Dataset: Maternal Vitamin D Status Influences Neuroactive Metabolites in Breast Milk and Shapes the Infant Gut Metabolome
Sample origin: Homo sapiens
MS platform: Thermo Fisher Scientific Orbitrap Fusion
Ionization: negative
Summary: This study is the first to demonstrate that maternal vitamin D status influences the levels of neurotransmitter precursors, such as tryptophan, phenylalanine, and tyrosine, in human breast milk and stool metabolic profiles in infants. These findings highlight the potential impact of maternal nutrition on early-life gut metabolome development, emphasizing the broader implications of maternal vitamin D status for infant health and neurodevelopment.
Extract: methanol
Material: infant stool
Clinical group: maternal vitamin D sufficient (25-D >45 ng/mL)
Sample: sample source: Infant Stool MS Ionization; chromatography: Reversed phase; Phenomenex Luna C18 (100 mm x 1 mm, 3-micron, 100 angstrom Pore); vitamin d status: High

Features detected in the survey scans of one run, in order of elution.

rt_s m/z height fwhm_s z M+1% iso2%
1024 471.2421 4.4e5 27 1 28 5
1024 464.3017 3.0e5 9 1 29 5
1026 468.1303 1.8e5 31 - - -
1027 511.3277 1.6e5 10 1 34 -
1027 481.3170 4.8e5 9 1 29 5
1027 503.2321 2.8e5 11 1 25 4
1029 514.3468 1.4e5 9 1 18 -
1032 479.3014 3.2e5 9 1 28 4
1033 453.2857 2.5e6 9 1 30 5
1033 407.2800 1.2e6 8 1 27 4
1034 550.3210 4.7e5 8 1 33 6
1039 464.3017 4.8e5 8 1 27 4
1039 168.9894 6.3e5 5 - - -
1040 487.2371 6.9e5 19 1 27 -
1040 447.2388 1.5e5 8 1 29 4
1042 336.6609 1.5e5 37 - - -
1043 481.3170 3.3e5 9 1 30 -
1043 368.1897 2.5e5 7 1 19 4
1043 495.3328 1.5e5 8 1 29 6
1047 405.2644 1.8e6 11 1 27 -
1047 229.1445 1.5e5 9 1 12 -
1047 441.2415 1.4e5 11 1 27 -
1048 453.2756 8.8e5 10 - - -
1050 451.2703 1.8e7 10 1 28 -
1050 473.2519 1.8e5 12 - - -
1054 336.1592 4.1e5 40 1 8 -
1055 453.2848 2.2e5 6 1 33 -
1057 403.2487 1.1e6 9 1 26 3
1059 449.2546 1.1e7 8 1 28 4
1060 471.2363 1.5e5 9 1 28 -
1060 495.3328 3.0e5 10 1 33 -
1063 387.2862 2.2e5 8 1 20 -
1067 493.3171 3.5e5 8 1 32 4
1069 553.3384 6.4e5 8 1 33 6
1069 407.2800 2.3e5 8 1 26 4
1069 453.2855 3.0e6 8 1 29 5
1072 481.3170 5.1e5 10 1 31 -
1073 483.3326 6.6e5 8 1 29 5
1075 168.9894 6.6e5 17 - - -
1076 395.1895 3.6e5 38 1 24 5
